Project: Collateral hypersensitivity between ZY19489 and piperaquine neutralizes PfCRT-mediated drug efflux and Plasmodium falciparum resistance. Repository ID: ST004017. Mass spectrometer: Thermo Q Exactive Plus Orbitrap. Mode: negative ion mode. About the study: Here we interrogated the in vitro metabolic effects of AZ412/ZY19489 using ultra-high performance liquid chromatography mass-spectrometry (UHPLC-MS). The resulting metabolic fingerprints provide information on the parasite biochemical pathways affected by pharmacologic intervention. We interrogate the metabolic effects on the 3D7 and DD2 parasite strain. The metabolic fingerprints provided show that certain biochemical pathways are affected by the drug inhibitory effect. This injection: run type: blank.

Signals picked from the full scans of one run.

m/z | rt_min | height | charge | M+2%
364.287 | 21.39 | 1.1e5 | - | -
518.404 | 21.39 | 1.1e5 | - | -
414.335 | 21.39 | 8.1e4 | - | -
456.354 | 21.39 | 5.8e4 | - | -
379.297 | 21.40 | 3.4e5 | 1 | -
424.308 | 21.40 | 3.0e5 | 1 | 28
384.276 | 21.40 | 2.6e5 | 1 | -
404.306 | 21.40 | 1.4e5 | - | -
337.287 | 21.40 | 1.2e5 | - | -
478.319 | 21.40 | 9.3e4 | - | -
440.322 | 21.40 | 7.5e4 | - | -
425.303 | 21.41 | 3.3e5 | 1 | -
334.241 | 21.41 | 2.6e5 | 1 | -
365.282 | 21.41 | 2.0e5 | 1 | -
556.470 | 21.41 | 6.1e4 | - | -
415.275 | 21.41 | 5.6e4 | - | -
378.249 | 21.42 | 4.9e5 | 1 | -
377.252 | 21.42 | 2.6e5 | - | -
267.233 | 21.42 | 8.1e4 | - | -
381.313 | 21.42 | 7.2e4 | - | -
438.335 | 21.42 | 6.9e4 | - | -
333.245 | 21.42 | 6.5e4 | - | -
258.208 | 21.43 | 1.1e5 | - | -
367.217 | 21.43 | 1.1e5 | - | -
472.340 | 21.43 | 8.2e4 | - | -
277.229 | 21.43 | 6.8e4 | - | -
426.371 | 21.43 | 6.2e4 | - | -
361.251 | 21.44 | 4.3e5 | 1 | -
427.355 | 21.44 | 1.8e5 | 1 | -
382.261 | 21.44 | 1.7e5 | 1 | -
368.282 | 21.44 | 1.5e5 | - | -
471.417 | 21.44 | 1.1e5 | - | -
447.324 | 21.44 | 9.8e4 | - | -
461.317 | 21.44 | 7.6e4 | - | -
401.259 | 21.44 | 6.6e4 | - | -
508.402 | 21.44 | 5.8e4 | - | -
463.331 | 21.44 | 5.8e4 | - | -
453.334 | 21.45 | 3.9e5 | 1 | -
485.360 | 21.45 | 3.3e5 | 1 | -
391.254 | 21.45 | 1.8e5 | - | -
405.287 | 21.45 | 7.3e4 | - | -
498.356 | 21.45 | 6.7e4 | - | -
524.408 | 21.45 | 6.2e4 | - | -
582.450 | 21.45 | 5.8e4 | - | -
556.434 | 21.45 | 5.7e4 | - | -
386.292 | 21.48 | 3.9e5 | 1 | -
376.263 | 21.48 | 3.1e5 | 1 | 32
299.235 | 21.48 | 1.8e5 | - | -
391.275 | 21.48 | 1.1e5 | - | -
428.339 | 21.48 | 6.4e4 | - | -
381.350 | 21.48 | 5.6e4 | - | -
355.297 | 21.49 | 4.6e5 | 1 | -
402.266 | 21.49 | 1.6e5 | 1 | -
477.317 | 21.49 | 1.2e5 | - | -
610.591 | 21.49 | 9.1e4 | 1 | -
438.324 | 21.49 | 8.1e4 | - | -
476.321 | 21.49 | 8.1e4 | - | -
397.344 | 21.49 | 6.3e4 | - | -
432.314 | 21.49 | 5.6e4 | - | -
455.314 | 21.50 | 3.0e5 | 1 | -
299.223 | 21.50 | 8.0e4 | - | -
461.340 | 21.50 | 7.1e4 | - | -
458.269 | 21.50 | 6.0e4 | - | -
392.246 | 21.51 | 1.5e5 | 1 | -
403.297 | 21.51 | 1.4e5 | 1 | -
510.428 | 21.51 | 1.3e5 | - | -
430.282 | 21.51 | 6.1e4 | - | -
482.333 | 21.51 | 5.7e4 | - | -
457.285 | 21.51 | 5.5e4 | - | -
388.287 | 21.52 | 6.1e4 | - | -
461.378 | 21.52 | 5.6e4 | - | -
399.360 | 21.53 | 3.5e5 | 1 | -
412.392 | 21.53 | 1.1e5 | - | -
411.243 | 21.53 | 6.5e4 | - | -
373.308 | 21.53 | 5.6e4 | - | -
393.314 | 21.54 | 3.6e5 | 1 | -
533.433 | 21.54 | 7.1e4 | - | -
442.330 | 21.54 | 6.4e4 | - | -
515.350 | 21.54 | 5.6e4 | - | -
269.213 | 21.55 | 4.2e5 | 1 | -
646.190 | 21.55 | 2.1e5 | 1 | -
511.376 | 21.55 | 1.3e5 | 1 | -
417.221 | 21.55 | 8.2e4 | - | -
674.185 | 21.56 | 2.8e5 | 1 | -
313.250 | 21.56 | 8.2e4 | - | -
306.208 | 21.57 | 4.7e5 | 1 | -
489.279 | 21.58 | 6.3e4 | - | -
299.260 | 21.59 | 4.0e5 | 1 | -
371.329 | 21.59 | 2.0e5 | 1 | -
472.413 | 21.59 | 1.3e5 | 1 | -
835.536 | 21.59 | 1.2e5 | - | -
361.272 | 21.59 | 9.9e4 | - | -
477.371 | 21.59 | 7.9e4 | - | -
372.313 | 21.59 | 7.9e4 | - | -
431.314 | 21.60 | 3.8e5 | 1 | -
517.440 | 21.60 | 2.3e5 | 1 | -
499.340 | 21.60 | 1.4e5 | 1 | -
487.357 | 21.60 | 1.1e5 | 1 | -
513.392 | 21.60 | 6.9e4 | - | -
417.298 | 21.60 | 6.7e4 | - | -
374.256 | 21.60 | 6.0e4 | - | -
407.270 | 21.61 | 9.3e4 | - | -
416.303 | 21.61 | 9.1e4 | - | -
561.447 | 21.61 | 8.0e4 | - | -
403.275 | 21.62 | 1.0e5 | - | -
431.325 | 21.62 | 8.4e4 | - | -
495.379 | 21.63 | 3.6e5 | - | -
404.306 | 21.63 | 2.3e5 | - | -
518.404 | 21.63 | 2.3e5 | - | -
378.249 | 21.63 | 1.4e5 | - | -
512.408 | 21.63 | 1.2e5 | - | -
377.252 | 21.63 | 8.7e4 | - | -
345.277 | 21.63 | 7.6e4 | - | -
406.303 | 21.63 | 7.0e4 | - | -
519.400 | 21.64 | 4.4e5 | 1 | -
474.397 | 21.64 | 3.9e5 | - | -
304.229 | 21.64 | 3.8e5 | 1 | -
471.345 | 21.64 | 1.5e5 | 1 | -
364.298 | 21.64 | 6.3e4 | - | -
573.374 | 21.65 | 5.7e4 | - | -
827.759 | 21.66 | 6.4e4 | - | -
531.456 | 21.67 | 2.1e5 | 1 | -
445.321 | 21.67 | 1.4e5 | 1 | -
373.264 | 21.67 | 1.1e5 | - | -
467.386 | 21.67 | 1.1e5 | 1 | -
496.384 | 21.67 | 8.1e4 | - | -
421.381 | 21.67 | 6.7e4 | - | -
487.412 | 21.68 | 5.8e4 | - | -
412.319 | 21.69 | 9.9e4 | - | -
442.337 | 21.69 | 6.9e4 | - | -
376.287 | 21.69 | 6.2e4 | - | -
337.206 | 21.70 | 4.7e5 | 1 | -
443.386 | 21.70 | 4.3e5 | 1 | -
460.376 | 21.70 | 3.6e5 | 1 | -
395.365 | 21.70 | 2.6e5 | 1 | -
495.345 | 21.70 | 1.3e5 | 1 | -
456.353 | 21.70 | 6.6e4 | - | -
431.342 | 21.70 | 6.2e4 | - | -
458.361 | 21.70 | 5.7e4 | - | -
397.381 | 21.71 | 3.6e5 | 1 | -
792.722 | 21.71 | 8.8e4 | - | -
528.475 | 21.72 | 3.5e5 | 1 | -
466.318 | 21.72 | 1.2e5 | - | -
330.266 | 21.72 | 8.5e4 | - | -
501.355 | 21.73 | 7.0e4 | - | -
472.340 | 21.73 | 6.3e4 | - | -
381.350 | 21.73 | 6.1e4 | - | -
424.344 | 21.74 | 4.8e5 | 1 | -
378.339 | 21.74 | 1.8e5 | 1 | -
466.391 | 21.74 | 1.1e5 | 1 | -
416.313 | 21.74 | 8.7e4 | - | -
414.316 | 21.75 | 3.0e5 | - | -
332.224 | 21.75 | 1.3e5 | - | -
429.370 | 21.75 | 1.2e5 | - | -
448.308 | 21.75 | 9.5e4 | - | -
307.195 | 21.76 | 5.0e5 | 1 | -
469.402 | 21.76 | 1.7e5 | 1 | -
533.360 | 21.76 | 9.4e4 | - | -
468.334 | 21.76 | 7.1e4 | - | -
333.208 | 21.76 | 6.2e4 | - | -
418.293 | 21.77 | 1.9e5 | - | -
409.272 | 21.77 | 7.6e4 | - | -
582.450 | 21.77 | 5.6e4 | - | -
401.303 | 21.78 | 3.9e5 | 1 | -
337.287 | 21.78 | 1.7e5 | - | -
349.250 | 21.78 | 1.1e5 | - | -
443.350 | 21.78 | 1.0e5 | - | -
462.324 | 21.78 | 5.6e4 | - | -
470.397 | 21.79 | 4.4e5 | 1 | -
454.355 | 21.79 | 2.4e5 | 1 | -
344.281 | 21.79 | 9.9e4 | - | -
394.333 | 21.79 | 9.2e4 | - | -
459.324 | 21.79 | 8.4e4 | - | -
449.352 | 21.79 | 5.9e4 | - | -
334.239 | 21.80 | 1.1e5 | - | -
640.528 | 21.80 | 7.4e4 | - | -
663.570 | 21.80 | 7.2e4 | - | -
290.213 | 21.80 | 6.7e4 | - | -
271.228 | 21.81 | 3.8e5 | 1 | -
417.334 | 21.81 | 1.8e5 | - | -
554.455 | 21.81 | 1.4e5 | 1 | -
366.227 | 21.81 | 1.3e5 | - | -
489.278 | 21.81 | 1.1e5 | - | -
540.439 | 21.81 | 1.1e5 | - | -
552.402 | 21.81 | 7.2e4 | - | -
425.376 | 21.81 | 6.6e4 | - | -
346.241 | 21.82 | 4.4e5 | 1 | -
390.249 | 21.82 | 2.7e5 | 1 | -
473.397 | 21.82 | 1.5e5 | - | -
389.252 | 21.82 | 1.3e5 | - | -
314.271 | 21.82 | 9.6e4 | - | -
345.244 | 21.82 | 9.3e4 | - | -
510.417 | 21.82 | 6.9e4 | - | -
357.313 | 21.83 | 2.5e5 | 1 | -
403.319 | 21.84 | 1.4e5 | 1 | -
537.427 | 21.84 | 1.2e5 | - | -
487.263 | 21.84 | 9.3e4 | - | -
313.239 | 21.84 | 9.2e4 | - | -
783.696 | 21.84 | 6.4e4 | - | -
420.277 | 21.85 | 2.5e5 | 1 | -
